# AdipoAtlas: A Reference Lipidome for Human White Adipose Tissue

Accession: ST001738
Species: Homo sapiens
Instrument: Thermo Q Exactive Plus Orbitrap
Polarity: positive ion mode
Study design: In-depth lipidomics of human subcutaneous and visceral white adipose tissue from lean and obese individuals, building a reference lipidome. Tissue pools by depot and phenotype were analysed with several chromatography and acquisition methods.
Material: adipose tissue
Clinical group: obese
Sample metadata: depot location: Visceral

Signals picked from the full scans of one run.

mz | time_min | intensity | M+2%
644.510 | 0.80 | 1.9e7 | 8
526.432 | 0.80 | 9.6e6 | -
512.416 | 0.80 | 8.7e6 | -
570.422 | 0.80 | 7.2e6 | -
356.228 | 0.80 | 7.1e6 | -
498.400 | 0.80 | 5.1e6 | -
256.015 | 0.80 | 2.8e6 | -
159.124 | 0.80 | 2.7e6 | -
355.213 | 0.80 | 2.7e6 | -
598.453 | 0.80 | 2.7e6 | -
173.079 | 0.81 | 8.5e6 | -
626.499 | 0.81 | 2.7e6 | -
151.097 | 0.82 | 3.3e7 | -
168.123 | 0.82 | 6.4e6 | 8
484.385 | 0.83 | 3.8e6 | -
243.183 | 0.83 | 2.6e6 | -
570.458 | 0.84 | 6.1e6 | 8
556.442 | 0.84 | 5.9e6 | -
542.427 | 0.84 | 3.6e6 | -
240.181 | 0.84 | 3.3e6 | -
195.123 | 0.87 | 1.2e8 | 1
217.105 | 0.87 | 2.2e7 | -
614.448 | 0.87 | 6.3e6 | -
206.139 | 0.87 | 3.9e6 | -
528.411 | 0.87 | 3.8e6 | -
742.495 | 0.87 | 2.5e6 | -
212.149 | 0.88 | 7.2e6 | -
218.129 | 0.88 | 6.1e6 | -
214.090 | 0.89 | 4.4e7 | -
600.468 | 0.89 | 3.8e6 | -
614.484 | 0.89 | 3.4e6 | -
586.453 | 0.89 | 2.7e6 | -
326.086 | 0.90 | 1.8e7 | 32
372.223 | 0.90 | 7.5e6 | -
658.474 | 0.90 | 4.4e6 | 10
358.187 | 0.94 | 9.3e6 | -
348.210 | 0.94 | 5.6e6 | -
644.494 | 0.95 | 2.8e6 | -
257.179 | 0.95 | 2.7e6 | -
261.131 | 0.96 | 9.6e6 | -
239.149 | 0.97 | 6.4e7 | 1
279.232 | 0.97 | 2.6e6 | -
702.500 | 0.98 | 4.0e6 | 14
256.175 | 0.99 | 2.7e7 | -
416.249 | 1.00 | 4.4e6 | -
192.160 | 1.02 | 7.9e6 | -
746.526 | 1.03 | 3.8e6 | -
570.548 | 1.06 | 9.8e6 | 7
759.587 | 1.06 | 5.5e6 | 10
305.157 | 1.09 | 5.8e6 | -
446.304 | 1.09 | 3.6e6 | -
460.275 | 1.09 | 2.5e6 | -
300.202 | 1.10 | 5.8e7 | 1
283.175 | 1.10 | 2.3e7 | 1
223.097 | 1.10 | 4.2e6 | -
862.625 | 1.10 | 3.3e6 | -
468.317 | 1.15 | 3.9e6 | -
246.206 | 1.15 | 2.6e6 | -
202.180 | 1.17 | 4.4e7 | 1
806.562 | 1.18 | 1.2e7 | 13
384.223 | 1.18 | 3.2e6 | -
428.249 | 1.19 | 4.2e6 | -
227.175 | 1.19 | 2.8e6 | -
540.426 | 1.19 | 2.6e6 | -
311.185 | 1.21 | 5.3e6 | -
426.306 | 1.22 | 2.8e6 | -
167.107 | 1.23 | 4.1e6 | -
269.088 | 1.27 | 5.0e6 | 4
256.208 | 1.28 | 1.6e7 | 1
344.228 | 1.29 | 4.3e7 | -
327.201 | 1.29 | 4.9e6 | -
255.211 | 1.29 | 3.7e6 | 61
349.183 | 1.29 | 2.8e6 | -
244.191 | 1.30 | 2.3e7 | -
226.180 | 1.30 | 1.8e7 | -
472.275 | 1.30 | 5.7e6 | -
942.695 | 1.30 | 3.9e6 | -
970.726 | 1.30 | 3.0e6 | -
490.330 | 1.31 | 3.4e6 | -
448.319 | 1.40 | 2.7e6 | -
512.343 | 1.47 | 2.4e6 | -
388.254 | 1.48 | 2.9e7 | 2
516.302 | 1.59 | 6.5e6 | -
432.280 | 1.65 | 2.2e7 | 3
296.170 | 1.71 | 7.0e6 | -
560.328 | 1.78 | 7.7e6 | -
181.028 | 1.78 | 5.0e6 | -
157.975 | 1.80 | 1.2e7 | -
409.331 | 1.84 | 7.7e7 | 3
431.313 | 1.84 | 3.5e6 | -
360.150 | 1.87 | 2.4e6 | -
476.307 | 1.90 | 1.8e7 | 4
288.290 | 1.96 | 1.0e7 | -
163.098 | 1.98 | 3.1e6 | -
300.290 | 2.01 | 2.0e8 | 2
282.279 | 2.01 | 4.0e7 | 1
200.997 | 2.01 | 9.5e6 | -
605.357 | 2.01 | 2.4e6 | -
298.274 | 2.02 | 2.7e6 | 11
268.263 | 2.04 | 1.6e7 | -
214.090 | 2.05 | 5.4e7 | -
286.274 | 2.06 | 6.4e7 | -
202.180 | 2.08 | 3.1e7 | -
604.354 | 2.09 | 6.7e6 | -
274.274 | 2.09 | 6.0e6 | -
248.222 | 2.10 | 6.0e6 | -
203.184 | 2.10 | 3.4e6 | -
151.098 | 2.10 | 2.9e6 | -
158.027 | 2.11 | 3.0e6 | -
520.333 | 2.18 | 1.5e7 | -
246.243 | 2.21 | 2.4e6 | -
218.212 | 2.37 | 3.0e6 | -
333.207 | 2.41 | 2.8e6 | -
648.380 | 2.43 | 8.2e6 | 8
158.027 | 2.43 | 3.0e6 | -
564.359 | 2.44 | 2.0e7 | 5
246.207 | 2.61 | 5.5e6 | -
408.296 | 2.61 | 2.7e6 | -
188.092 | 2.64 | 5.4e6 | 2
608.386 | 2.67 | 1.3e7 | 6
355.220 | 2.67 | 1.3e7 | -
346.707 | 2.67 | 4.1e6 | -
692.406 | 2.68 | 6.5e6 | 8
264.232 | 2.69 | 5.8e6 | -
219.174 | 2.70 | 4.7e6 | -
315.149 | 2.71 | 6.2e6 | 4
288.290 | 2.72 | 1.2e8 | 1
272.186 | 2.72 | 3.0e7 | 1
248.222 | 2.73 | 5.8e7 | 1
264.196 | 2.74 | 3.3e6 | -
304.264 | 2.75 | 4.1e6 | -
748.484 | 2.79 | 5.1e6 | 11
384.363 | 2.80 | 3.3e6 | -
212.118 | 2.92 | 2.8e7 | 1
214.090 | 3.01 | 5.8e7 | -
158.027 | 3.01 | 3.2e6 | -
157.975 | 3.07 | 1.4e7 | -
377.233 | 3.16 | 5.2e6 | -
175.985 | 3.30 | 3.9e6 | -
214.090 | 3.34 | 6.1e7 | -
199.039 | 3.36 | 3.5e6 | -
198.185 | 3.46 | 5.7e6 | -
199.039 | 3.48 | 4.7e6 | -
199.999 | 3.48 | 3.4e6 | -
214.090 | 3.50 | 6.5e7 | -
157.975 | 3.50 | 1.8e7 | -
175.985 | 3.50 | 4.7e6 | -
158.027 | 3.50 | 3.6e6 | -
199.039 | 3.55 | 4.1e6 | -
335.223 | 3.62 | 2.6e6 | -
326.378 | 3.63 | 2.0e7 | 3
198.185 | 3.64 | 5.6e6 | -
181.029 | 3.69 | 7.8e6 | -
199.039 | 3.69 | 4.7e6 | -
165.051 | 3.69 | 2.9e6 | -
183.062 | 3.69 | 2.4e6 | -
165.051 | 3.76 | 2.7e6 | -
776.559 | 3.80 | 3.5e6 | -
306.290 | 3.80 | 2.5e6 | -
750.543 | 3.85 | 2.7e7 | -
332.331 | 3.85 | 2.1e7 | 3
748.528 | 3.85 | 6.1e6 | -
199.039 | 3.85 | 3.5e6 | -
752.559 | 3.86 | 3.0e7 | 11
778.575 | 3.86 | 3.0e6 | -
738.543 | 3.86 | 2.9e6 | 11
199.999 | 3.89 | 2.4e6 | -
175.985 | 3.90 | 4.6e6 | -
724.528 | 3.92 | 3.5e7 | 9
304.300 | 3.93 | 4.8e7 | 2
157.975 | 3.96 | 1.5e7 | -
722.512 | 3.96 | 2.8e6 | -
768.554 | 3.97 | 1.4e7 | -
766.538 | 3.97 | 4.1e6 | -
198.185 | 3.98 | 5.6e6 | -
175.985 | 3.98 | 4.6e6 | -
728.559 | 4.03 | 1.8e7 | -
726.544 | 4.03 | 1.2e7 | -
769.557 | 4.03 | 6.5e6 | -
181.029 | 4.03 | 6.5e6 | -
740.522 | 4.03 | 6.1e6 | 5
399.246 | 4.03 | 4.3e6 | -
199.039 | 4.03 | 3.6e6 | -
368.425 | 4.03 | 2.7e6 | 5
357.236 | 4.05 | 3.7e6 | -
730.576 | 4.06 | 4.5e6 | -
700.528 | 4.07 | 2.0e7 | -
702.544 | 4.07 | 1.2e7 | 11
209.201 | 4.08 | 2.6e6 | -
199.039 | 4.10 | 3.7e6 | -
742.538 | 4.11 | 4.2e6 | -
158.027 | 4.12 | 3.5e6 | -
744.554 | 4.14 | 1.1e7 | -
298.347 | 4.14 | 2.3e7 | 2
746.570 | 4.14 | 5.6e6 | -
718.538 | 4.19 | 8.1e6 | -
716.522 | 4.19 | 5.2e6 | -
747.573 | 4.19 | 2.6e6 | -
175.985 | 4.20 | 4.8e6 | -
165.051 | 4.20 | 3.0e6 | -
199.039 | 4.21 | 4.5e6 | -
284.331 | 4.24 | 2.8e6 | -
157.975 | 4.27 | 1.9e7 | 1
158.027 | 4.27 | 3.7e6 | -
176.023 | 4.39 | 2.4e6 | -
183.062 | 4.44 | 3.2e6 | -
379.249 | 4.45 | 4.0e6 | -
158.013 | 4.46 | 1.3e7 | -
421.259 | 4.47 | 4.7e6 | -
176.023 | 4.50 | 2.7e6 | -
158.013 | 4.53 | 1.4e7 | -
158.973 | 4.53 | 2.9e6 | -
157.975 | 4.56 | 1.9e7 | -
181.029 | 4.59 | 1.4e7 | -
165.051 | 4.59 | 4.6e6 | 2
183.062 | 4.59 | 3.8e6 | -
165.051 | 4.66 | 4.4e6 | -
158.973 | 4.67 | 2.9e6 | -
158.013 | 4.68 | 1.3e7 | -
157.975 | 4.71 | 1.9e7 | 42
157.975 | 4.72 | 2.1e7 | 39
158.027 | 4.72 | 3.7e6 | -
198.185 | 4.74 | 6.2e6 | -
183.062 | 4.74 | 3.1e6 | -
175.985 | 4.76 | 5.4e6 | -
158.013 | 4.77 | 1.4e7 | -
176.023 | 4.77 | 2.7e6 | -
199.001 | 4.85 | 4.0e7 | 39
181.029 | 4.85 | 1.4e7 | 1
199.039 | 4.85 | 8.3e6 | -
165.051 | 4.85 | 4.8e6 | 14
199.999 | 4.85 | 3.9e6 | 27
183.062 | 4.85 | 3.7e6 | -
401.262 | 4.85 | 3.2e6 | -
157.975 | 4.89 | 1.8e7 | -
158.013 | 4.92 | 1.4e7 | -
158.027 | 4.92 | 3.5e6 | -
176.023 | 4.93 | 2.7e6 | -
443.273 | 4.94 | 3.5e6 | -
158.013 | 5.01 | 1.3e7 | -
170.190 | 5.04 | 4.5e6 | -
211.013 | 5.04 | 3.6e6 | -
176.023 | 5.08 | 2.9e6 | -
199.039 | 5.14 | 7.6e6 | -
198.185 | 5.14 | 6.2e6 | -
165.051 | 5.14 | 4.3e6 | -
183.062 | 5.14 | 3.5e6 | -
158.013 | 5.17 | 1.3e7 | -
198.185 | 5.18 | 6.0e6 | -
157.975 | 5.23 | 1.8e7 | -
183.062 | 5.23 | 2.8e6 | -
214.090 | 5.25 | 7.4e7 | -
158.027 | 5.25 | 4.1e6 | -
176.023 | 5.25 | 2.7e6 | -
199.039 | 5.28 | 7.5e6 | -
198.185 | 5.28 | 6.3e6 | -
165.051 | 5.34 | 3.6e6 | -
183.062 | 5.36 | 2.9e6 | -
176.023 | 5.44 | 2.4e6 | -
158.013 | 5.47 | 1.2e7 | -
158.027 | 5.47 | 3.8e6 | -
165.051 | 5.55 | 3.8e6 | -
183.062 | 5.55 | 2.8e6 | -
214.090 | 5.57 | 7.1e7 | -
231.116 | 5.57 | 3.2e6 | -
157.975 | 5.58 | 1.4e7 | -
158.013 | 5.59 | 1.1e7 | -
215.093 | 5.61 | 7.9e6 | -
158.027 | 5.61 | 3.9e6 | -
176.023 | 5.61 | 2.4e6 | -
199.039 | 5.63 | 6.0e6 | -
438.298 | 5.64 | 3.0e6 | -
214.090 | 5.67 | 6.8e7 | -
157.975 | 5.68 | 1.4e7 | -
158.013 | 5.69 | 1.1e7 | -
198.185 | 5.70 | 6.3e6 | -
214.090 | 5.72 | 6.4e7 | -
371.327 | 5.74 | 2.6e6 | -
200.997 | 5.74 | 9.9e6 | -
199.039 | 5.74 | 6.3e6 | -
198.185 | 5.78 | 6.3e6 | -
502.293 | 5.80 | 3.1e6 | 5
214.090 | 5.84 | 7.3e7 | -
216.086 | 5.84 | 3.4e6 | -
265.204 | 5.85 | 2.6e7 | -
529.400 | 5.86 | 6.1e6 | 7
487.353 | 5.87 | 3.8e6 | -
157.975 | 5.88 | 1.2e7 | -
343.296 | 5.88 | 5.2e6 | 2
158.013 | 5.90 | 9.3e6 | -
158.027 | 5.90 | 3.8e6 | -
244.700 | 5.90 | 3.3e6 | -
187.058 | 5.90 | 2.5e6 | -
244.199 | 5.93 | 1.6e7 | -
487.390 | 5.93 | 4.2e6 | 5
200.997 | 5.97 | 9.1e6 | -
199.039 | 5.97 | 5.4e6 | -
180.978 | 6.04 | 6.7e6 | -
262.982 | 6.05 | 1.1e7 | -
280.954 | 6.05 | 3.2e6 | -
344.985 | 6.06 | 8.4e6 | -
426.988 | 6.06 | 4.0e6 | -
362.957 | 6.06 | 2.6e6 | -
595.974 | 6.06 | 3.9e6 | -
268.991 | 6.07 | 8.0e6 | -
508.991 | 6.07 | 3.6e6 | -
666.987 | 6.08 | 5.5e6 | -
748.989 | 6.08 | 4.1e6 | -
636.976 | 6.08 | 3.1e6 | -
350.990 | 6.08 | 2.8e6 | -
626.487 | 6.08 | 2.5e6 | -
186.995 | 6.09 | 5.7e8 | -
500.992 | 6.09 | 5.1e6 | -
336.986 | 6.09 | 4.3e6 | -
912.995 | 6.09 | 2.8e6 | -
590.994 | 6.09 | 2.7e6 | -
803.021 | 6.10 | 3.4e6 | -
677.977 | 6.10 | 3.0e6 | -
638.012 | 6.11 | 1.1e7 | -
543.982 | 6.11 | 6.5e6 | -
707.988 | 6.11 | 4.3e6 | -
433.005 | 6.12 | 4.9e8 | 2
352.005 | 6.12 | 4.4e7 | 2
720.015 | 6.12 | 1.9e7 | -
843.521 | 6.12 | 7.7e6 | -
720.517 | 6.12 | 7.4e6 | -
1090.032 | 6.12 | 4.8e6 | -
186.992 | 6.12 | 3.9e6 | -
268.989 | 6.12 | 3.9e6 | -
515.008 | 6.12 | 3.9e8 | 3
597.011 | 6.12 | 2.2e8 | -
679.014 | 6.12 | 1.7e8 | 4
761.017 | 6.12 | 1.1e8 | 5
843.020 | 6.12 | 9.1e7 | 6
925.023 | 6.12 | 4.9e7 | -
802.018 | 6.12 | 1.8e7 | -
966.024 | 6.12 | 9.8e6 | -
1048.027 | 6.12 | 6.6e6 | -
679.515 | 6.12 | 5.9e6 | -
625.985 | 6.12 | 5.8e6 | -
925.524 | 6.12 | 5.5e6 | -
966.526 | 6.12 | 5.5e6 | -
418.989 | 6.12 | 4.5e6 | -
1007.527 | 6.12 | 4.4e6 | -
789.991 | 6.12 | 3.5e6 | -
830.992 | 6.12 | 2.8e6 | -
236.072 | 6.13 | 1.9e7 | -
884.021 | 6.13 | 1.3e7 | -
269.005 | 6.13 | 9.1e6 | -
268.992 | 6.13 | 8.3e6 | -
761.518 | 6.13 | 6.7e6 | -
186.999 | 6.13 | 3.8e6 | -
269.008 | 6.13 | 3.6e6 | -
664.998 | 6.13 | 2.7e6 | -
638.514 | 6.14 | 3.4e6 | -
432.992 | 6.14 | 2.6e6 | -
1007.026 | 6.15 | 3.6e7 | 6
187.999 | 6.15 | 2.6e7 | -
1130.031 | 6.15 | 4.1e6 | -
268.998 | 6.16 | 1.4e9 | 1
351.002 | 6.16 | 4.9e8 | -
598.014 | 6.16 | 3.4e7 | -
1089.029 | 6.16 | 1.7e7 | -
926.026 | 6.16 | 1.2e7 | 7
1171.032 | 6.16 | 8.5e6 | -
871.994 | 6.16 | 3.7e6 | -
885.024 | 6.16 | 3.1e6 | -
585.485 | 6.16 | 3.0e6 | -
253.066 | 6.16 | 2.5e6 | -
814.572 | 6.17 | 8.5e6 | -
254.983 | 6.17 | 7.9e6 | -
896.575 | 6.17 | 4.3e6 | -
1089.531 | 6.17 | 3.5e6 | -
582.995 | 6.17 | 2.8e6 | -
187.000 | 6.18 | 4.6e6 | -
318.075 | 6.19 | 3.9e6 | -
584.984 | 6.21 | 8.3e6 | -
815.575 | 6.21 | 4.2e6 | -
812.556 | 6.21 | 2.7e6 | -
268.991 | 6.23 | 5.2e6 | -
856.583 | 6.25 | 3.7e6 | -
870.559 | 6.25 | 9.4e6 | -
952.562 | 6.26 | 3.3e6 | -
788.556 | 6.27 | 2.7e7 | 13
262.982 | 6.27 | 5.9e6 | -
832.583 | 6.31 | 4.3e7 | 10
766.574 | 6.31 | 2.1e7 | 10
830.567 | 6.31 | 1.9e7 | -
914.586 | 6.31 | 1.4e7 | 11
912.570 | 6.31 | 6.6e6 | -
996.589 | 6.31 | 3.9e6 | 17
280.954 | 6.31 | 2.4e6 | -
910.554 | 6.32 | 3.8e6 | -
810.601 | 6.32 | 3.6e7 | -
828.551 | 6.32 | 1.3e7 | -
158.027 | 6.33 | 2.8e6 | -
180.978 | 6.37 | 3.5e6 | -
818.566 | 6.37 | 3.3e6 | -
782.569 | 6.38 | 1.1e8 | 13
804.551 | 6.38 | 7.1e7 | 5
